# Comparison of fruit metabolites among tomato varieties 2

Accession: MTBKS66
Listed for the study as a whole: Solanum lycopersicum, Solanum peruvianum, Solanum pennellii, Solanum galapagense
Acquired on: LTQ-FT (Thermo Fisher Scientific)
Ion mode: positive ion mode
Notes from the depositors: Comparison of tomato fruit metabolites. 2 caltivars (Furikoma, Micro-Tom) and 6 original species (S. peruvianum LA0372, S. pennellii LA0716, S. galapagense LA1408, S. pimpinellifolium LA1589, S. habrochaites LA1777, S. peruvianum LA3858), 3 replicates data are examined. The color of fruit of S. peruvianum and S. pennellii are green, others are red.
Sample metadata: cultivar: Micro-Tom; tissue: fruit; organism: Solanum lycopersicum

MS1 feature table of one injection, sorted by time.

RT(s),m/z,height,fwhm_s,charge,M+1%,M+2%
3252,810.451,6.1e3,43,-,-,-
3254,381.036,2.5e4,35,-,-,-
3254,539.618,1.2e4,15,1,44,-
3254,810.436,1.0e4,41,-,-,-
3254,376.023,7.3e3,26,-,-,-
3258,415.450,1.1e4,75,-,-,-
3258,236.178,7.2e3,28,-,-,-
3259,308.001,2.6e4,17,-,-,-
3259,756.559,1.2e4,32,-,-,-
3259,1103.707,9.8e3,34,-,-,-
3259,611.278,5.9e3,20,-,-,-
3261,811.402,9.6e3,66,-,-,-
3261,553.251,9.4e3,13,-,-,-
3261,812.421,8.8e3,28,-,-,-
3265,269.812,7.7e3,13,-,-,-
3265,810.952,4.5e3,11,-,-,-
3267,382.030,1.9e4,94,-,-,-
3267,1101.662,8.2e3,24,-,-,-
3268,539.613,9.1e3,30,-,-,-
3268,608.269,7.1e3,15,-,-,-
3270,249.206,9.2e3,15,-,-,-
3274,541.618,7.2e3,24,-,-,-
3276,309.998,2.3e4,36,-,-,-
3278,266.233,1.1e4,28,-,-,-
3278,235.175,7.3e3,88,-,-,-
3280,770.581,1.4e4,39,-,-,-
3280,470.358,9.6e3,34,-,-,-
3284,1140.619,5.8e3,17,-,-,-
3287,964.629,3.0e4,13,1,38,-
3287,380.043,7.8e3,74,-,-,-
3289,607.254,5.0e3,13,-,-,-
3291,469.348,7.6e3,36,-,-,-
3293,1101.661,6.6e3,17,-,-,-
3295,377.049,5.9e3,13,-,-,-
3302,381.036,3.8e4,26,-,-,-
3302,553.598,3.5e4,20,-,-,-
3302,540.605,3.1e4,13,3,95,-
3302,539.621,1.8e4,39,1,28,104
3302,545.947,1.8e4,18,3,103,-
3302,269.813,1.3e4,16,-,-,-
3302,558.588,1.2e4,27,-,-,-
3302,611.277,1.2e4,12,-,-,-
3302,378.021,1.1e4,7,-,-,-
3302,377.034,8.5e3,7,-,-,-
3302,1102.664,4.4e3,11,-,-,-
3304,553.265,5.0e4,11,3,65,-
3304,415.200,3.7e4,13,-,-,-
3304,415.449,1.9e4,24,-,-,-
3304,379.035,1.8e4,16,-,-,-
3304,215.849,1.2e4,18,-,-,-
3304,359.749,1.1e4,85,-,-,-
3305,1495.747,1.2e4,22,-,-,-
3307,415.451,1.9e4,14,-,-,-
3307,1114.568,1.6e4,23,2,135,-
3307,558.922,7.9e3,8,-,-,-
3307,610.318,6.0e3,11,-,-,-
3309,311.002,5.4e4,6,-,-,-
3309,1080.230,1.2e4,12,-,-,-
3309,609.319,7.0e3,17,-,-,-
3309,810.971,5.7e3,22,-,-,-
3313,309.005,6.4e4,64,-,-,-
3313,265.954,3.3e4,8,-,-,-
3313,810.881,2.7e4,14,-,-,-
3316,267.951,4.9e4,15,-,-,-
3316,265.954,3.9e4,5,-,-,-
3316,313.993,1.5e4,31,-,-,-
3318,311.992,2.0e4,63,-,-,-
3318,610.263,1.2e4,17,-,-,-
3319,810.437,3.2e4,38,-,-,-
3319,309.001,8.0e3,23,-,-,-
3321,309.988,5.6e3,44,-,-,-
3322,265.954,5.4e4,14,-,-,-
3322,810.381,4.1e4,30,-,-,-
3322,312.999,2.0e4,21,-,-,-
3322,641.274,7.7e3,18,-,-,-
3322,1102.665,7.2e3,8,-,-,-
3322,810.470,6.7e3,12,-,-,-
3325,553.267,3.3e4,17,-,-,-
3327,608.272,6.8e3,26,-,-,-
3327,811.455,6.5e3,12,-,-,-
3331,611.270,7.0e3,9,-,-,-
3331,307.991,5.5e3,34,-,-,-
3331,1360.768,5.1e3,17,-,-,-
3335,821.413,6.1e3,23,-,-,-
3336,265.954,5.6e4,14,-,-,-
3336,312.999,1.7e4,23,-,-,-
3336,376.034,9.2e3,28,-,-,-
3336,553.253,7.2e3,21,-,-,-
3338,810.938,2.4e4,12,-,-,-
3341,1361.268,9.1e3,31,-,-,-
3341,266.958,6.7e3,18,-,-,-
3341,1103.657,3.5e3,12,-,-,-
3345,818.395,5.4e3,11,-,-,-
3347,578.315,6.0e3,12,-,-,-
3348,267.951,5.8e4,40,-,-,-
3348,266.958,7.1e3,6,-,-,-
3348,810.846,6.6e3,60,-,-,-
3350,1103.712,1.3e4,59,-,-,-
3350,307.991,4.4e3,11,-,-,-
3350,308.154,3.8e3,15,-,-,-
3351,540.602,4.4e3,9,-,-,-
3355,1101.628,4.0e3,15,-,-,-
3355,607.258,2.9e3,9,-,-,-
3359,267.952,6.7e4,9,-,-,-
3361,553.601,2.8e4,28,-,-,-
3361,540.939,1.2e4,14,-,-,-
3361,539.624,1.1e4,31,-,-,-
3361,1140.662,7.9e3,12,-,-,-
3362,265.954,6.9e4,23,-,-,-
3362,311.002,6.4e4,15,-,-,-
3362,810.380,5.0e4,9,2,74,-
3362,310.001,4.0e4,49,-,-,-
3362,236.184,3.7e4,38,-,-,-
3362,810.938,3.1e4,18,-,-,-
3362,570.327,2.6e4,26,-,-,-
3362,235.183,2.4e4,8,-,-,-
3362,269.948,2.1e4,51,-,-,-
3362,415.199,1.3e4,34,-,-,-
3362,810.345,1.3e4,6,-,-,-
3362,1217.511,1.1e4,8,-,-,-
3362,558.923,1.0e4,26,-,-,-
3362,415.450,1.0e4,24,-,-,-
3362,818.401,7.4e3,15,-,-,-
3362,610.317,4.9e3,14,-,-,-
3364,579.271,6.2e3,20,-,-,-
3364,394.314,4.8e3,14,-,-,-
3365,541.289,6.9e3,12,-,-,-
3367,415.199,1.5e4,6,-,-,-
3367,269.812,1.1e4,20,-,-,-
3367,359.750,1.1e4,14,-,-,-
3367,553.253,1.0e4,8,-,-,-
3367,378.031,9.9e3,17,-,-,-
3373,1119.738,7.9e3,82,-,-,-
3374,810.383,4.0e4,11,1,33,-
3374,1115.575,1.0e4,17,-,-,-
3374,610.323,3.4e3,11,-,-,-
3376,1125.697,6.4e3,11,-,-,-
3376,1118.687,3.2e3,13,-,-,-
3379,821.413,6.3e3,11,-,-,-
3382,1080.895,6.6e3,14,-,-,-
3382,1361.764,5.1e3,17,-,-,-
3387,266.958,5.5e3,11,-,-,-
3387,540.604,4.6e3,19,-,-,-
3389,1217.572,2.6e4,97,-,-,-
3389,1115.549,7.1e3,15,-,-,-
3389,553.589,5.6e3,16,-,-,-
3389,1217.509,5.1e3,20,-,-,-
3390,312.999,1.7e4,26,-,-,-
3390,1139.660,1.3e4,27,-,-,-
3390,1103.708,1.3e4,27,-,-,-
3392,810.937,2.5e4,23,-,-,-
3392,1361.270,1.2e4,23,-,-,-
3392,267.948,6.1e3,47,-,-,-
3393,610.245,5.5e3,14,-,-,-
3396,359.745,6.4e3,11,-,-,-
3401,378.036,6.5e4,28,-,-,-
3401,540.937,5.4e3,14,-,-,-
3403,311.002,4.8e4,6,-,-,-
3409,378.038,5.4e4,9,-,-,-
3410,266.958,7.1e3,9,-,-,-
